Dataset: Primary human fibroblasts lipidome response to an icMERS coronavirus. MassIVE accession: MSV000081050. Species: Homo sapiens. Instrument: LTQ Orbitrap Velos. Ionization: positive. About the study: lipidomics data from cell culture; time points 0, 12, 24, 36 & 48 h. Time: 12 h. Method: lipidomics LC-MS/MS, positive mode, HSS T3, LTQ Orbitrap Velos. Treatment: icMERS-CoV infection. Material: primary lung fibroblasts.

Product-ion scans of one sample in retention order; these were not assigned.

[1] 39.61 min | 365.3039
109.101, 4
165.127, 2
185.042, 2
276.947, 3
302.213, 2
307.267, 3
318.298, 2
347.329, 3
365.304, 100

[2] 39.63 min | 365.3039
95.114, 6
123.130, 6
125.116, 6
155.139, 5
167.205, 5
181.107, 5
227.170, 10
231.293, 4
233.240, 3
235.275, 8
241.225, 3
277.283, 7
305.325, 10
306.361, 4
307.318, 12
308.235, 4
315.276, 4
323.341, 8
329.396, 22
337.305, 4
347.413, 100
348.367, 27

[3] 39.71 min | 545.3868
306.025, 7
361.203, 6
362.349, 6
366.339, 6
397.307, 8
414.383, 10
460.153, 7
469.326, 9
471.461, 8
473.837, 14
485.425, 14
486.338, 9
487.382, 6
489.431, 14
498.492, 12
499.654, 26
500.559, 30
501.449, 8
527.531, 100
528.431, 49
536.363, 10
537.389, 6

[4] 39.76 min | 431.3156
98.984, 16
125.132, 3
149.024, 9
208.953, 8
210.951, 3
311.296, 5
319.146, 13
372.961, 5
373.957, 3
375.209, 100

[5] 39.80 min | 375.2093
128.954, 1
263.083, 18
319.146, 67
375.209, 100

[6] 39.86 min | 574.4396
266.273, 33
313.354, 100
314.251, 40
338.284, 28
339.422, 28
393.252, 27
435.470, 23
461.544, 23
487.419, 52
489.357, 40
511.387, 56
514.532, 24
516.475, 41
517.395, 54
518.475, 76
529.495, 53
538.565, 23
544.381, 40
552.107, 39
556.113, 89
556.749, 86
557.520, 68

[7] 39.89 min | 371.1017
138.992, 2
149.045, 7
195.037, 2
266.999, 30
268.265, 2
268.979, 6
281.051, 10
285.010, 100
299.062, 10
325.330, 6
339.039, 2
342.373, 8
352.358, 3
355.070, 14

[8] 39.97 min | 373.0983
128.953, 3
137.963, 2
144.879, 2
217.918, 3
268.997, 14
283.264, 9
285.010, 17
286.011, 9
287.007, 59
357.068, 100

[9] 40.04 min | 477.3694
102.093, 15
170.188, 6
178.161, 5
249.237, 7
295.061, 5
337.295, 7
353.324, 9
390.209, 5
395.128, 6
403.376, 9
415.508, 6
416.883, 11
417.493, 9
419.404, 15
431.339, 6
432.339, 28
434.429, 5
435.472, 6
441.455, 15
445.454, 10
459.317, 100
460.383, 55

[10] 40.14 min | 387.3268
123.070, 2
149.069, 4
163.097, 3
173.095, 9
201.155, 100
217.135, 8
219.212, 11
229.289, 2
231.199, 2
233.178, 3
243.297, 9
255.253, 2
327.296, 3
331.297, 3
369.426, 20
370.385, 4

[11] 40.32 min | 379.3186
95.086, 5
97.102, 3
109.101, 5
111.116, 3
123.117, 8
137.133, 4
146.819, 2
149.132, 2
151.148, 2
165.165, 3
169.125, 3
361.365, 3
379.322, 100

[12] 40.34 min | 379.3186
109.075, 7
111.121, 4
123.093, 7
151.084, 4
153.165, 4
165.177, 12
169.141, 4
193.139, 16
207.178, 9
225.085, 12
235.264, 5
239.210, 16
253.254, 11
263.272, 5
281.227, 6
293.140, 4
319.382, 6
333.371, 7
343.354, 13
351.801, 5
361.348, 100
362.303, 8

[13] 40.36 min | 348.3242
109.104, 11
123.111, 11
132.116, 23
162.094, 56
175.123, 11
176.194, 52
194.116, 24
220.022, 32
250.752, 34
260.054, 17
265.726, 58
278.251, 76
281.064, 41
290.075, 63
291.311, 22
295.137, 22
307.266, 18
313.223, 12
318.266, 13
330.367, 100
331.268, 17

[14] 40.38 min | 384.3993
103.072, 9
105.108, 12
123.040, 9
177.092, 9
211.888, 11
271.297, 12
293.288, 12
296.181, 11
298.287, 10
300.297, 11
324.270, 12
326.233, 12
337.365, 13
338.319, 14
339.301, 19
342.983, 15
343.766, 8
349.157, 12
350.389, 8
356.333, 20
367.394, 100
368.340, 11

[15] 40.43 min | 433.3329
83.087, 5
85.052, 64
99.015, 21
127.022, 94
141.046, 79
148.920, 11
166.987, 7
261.105, 3
272.951, 2
274.007, 4
275.119, 73
289.058, 73
291.996, 2
293.155, 100
307.160, 55
320.965, 5
323.096, 3
415.315, 8
416.327, 3

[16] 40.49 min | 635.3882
401.231, 3
457.339, 31
513.410, 12
523.420, 8
579.431, 100
617.593, 4
618.518, 3

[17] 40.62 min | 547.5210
209.229, 3
210.143, 100
210.998, 3
227.180, 27
489.517, 2
529.561, 11
530.577, 66
531.520, 4

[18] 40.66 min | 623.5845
172.163, 4
228.118, 5
286.146, 100
297.170, 5
332.264, 4
337.401, 9
339.357, 19
340.060, 5
350.215, 3
396.364, 3
423.675, 6
507.520, 4
536.948, 4
547.694, 38
563.469, 14
565.612, 4
567.410, 7
588.562, 4
605.546, 25
606.571, 12
615.008, 9
615.662, 7

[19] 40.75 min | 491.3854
111.083, 4
181.053, 4
193.109, 4
282.347, 6
337.378, 4
371.305, 4
377.463, 4
382.469, 5
389.456, 4
403.387, 6
405.846, 4
428.383, 8
431.413, 11
434.437, 12
435.335, 10
445.489, 6
456.444, 4
461.682, 5
473.448, 100
474.396, 9
482.731, 18
483.446, 9

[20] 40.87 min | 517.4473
363.345, 16
405.361, 100
445.503, 3
502.485, 11

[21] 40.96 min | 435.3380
84.981, 30
86.062, 16
100.103, 9
127.086, 41
128.045, 25
141.039, 31
142.082, 38
143.087, 9
275.162, 14
276.208, 26
277.224, 36
289.197, 19
290.265, 16
291.259, 26
293.135, 9
294.296, 23
295.304, 20
308.219, 11
309.248, 16
322.990, 25
375.228, 21
417.416, 100

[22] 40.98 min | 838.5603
184.111, 5
391.445, 4
412.474, 4
455.527, 4
487.518, 5
527.639, 5
555.448, 3
651.879, 4
653.676, 100
654.705, 4
693.717, 4
708.660, 8
741.770, 7
744.770, 3
753.989, 15
778.560, 3
779.773, 15
788.281, 8
800.481, 4
816.540, 13
820.864, 4
821.536, 3

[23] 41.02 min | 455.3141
171.157, 6
175.038, 15
194.185, 5
216.222, 25
217.159, 5
245.177, 10
259.097, 7
315.261, 82
329.256, 100
367.246, 7
369.396, 5
395.401, 34
398.417, 5
411.414, 15
413.485, 39
419.438, 24
436.756, 43
437.441, 71
438.452, 60
439.307, 6
446.328, 12
447.087, 7

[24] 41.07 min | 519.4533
263.219, 2
363.346, 3
364.386, 13
365.400, 10
406.334, 53
407.348, 100
434.227, 2
447.510, 6
459.424, 6
461.479, 4
501.509, 26
502.499, 6
503.568, 5
504.599, 16

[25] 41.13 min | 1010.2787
340.075, 22
591.191, 2
618.185, 2
636.305, 97
654.257, 100
655.377, 6
656.159, 3
657.880, 4
698.128, 2
855.648, 2
925.695, 4
991.768, 3
993.310, 13

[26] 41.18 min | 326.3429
99.042, 23
124.111, 16
127.983, 7
141.915, 7
169.149, 10
174.973, 18
185.170, 17
238.154, 9
239.266, 13
241.003, 7
251.029, 100
266.118, 23
267.171, 44
268.136, 20
269.166, 26
281.220, 14
284.151, 24
291.341, 7
298.253, 9
308.247, 57
309.304, 7
318.297, 10

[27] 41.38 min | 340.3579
128.953, 1
148.049, 1
152.115, 1
216.998, 1
310.867, 1
340.358, 100

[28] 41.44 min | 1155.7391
447.424, 36
679.804, 23
724.652, 40
761.211, 9
805.642, 11
811.683, 8
815.693, 22
842.771, 9
871.723, 25
895.466, 15
951.370, 19
1013.374, 16
1015.630, 8
1037.621, 25
1043.879, 14
1070.683, 100
1080.524, 40
1093.658, 28
1096.120, 23
1097.565, 30
1102.969, 20
1137.672, 29

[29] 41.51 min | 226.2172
85.954, 19
98.058, 9
100.077, 14
113.022, 18
128.126, 12
135.130, 10
140.090, 9
141.099, 9
142.175, 16
166.040, 32
167.145, 7
169.015, 12
184.197, 11
194.143, 11
208.201, 100
209.230, 35

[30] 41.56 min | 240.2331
95.079, 4
100.132, 16
109.080, 8
111.093, 4
113.141, 7
142.056, 18
149.998, 9
151.098, 4
155.081, 20
180.198, 5
181.091, 100
183.183, 8
195.139, 54
196.230, 7
212.164, 9
222.247, 83
223.256, 52
224.185, 8
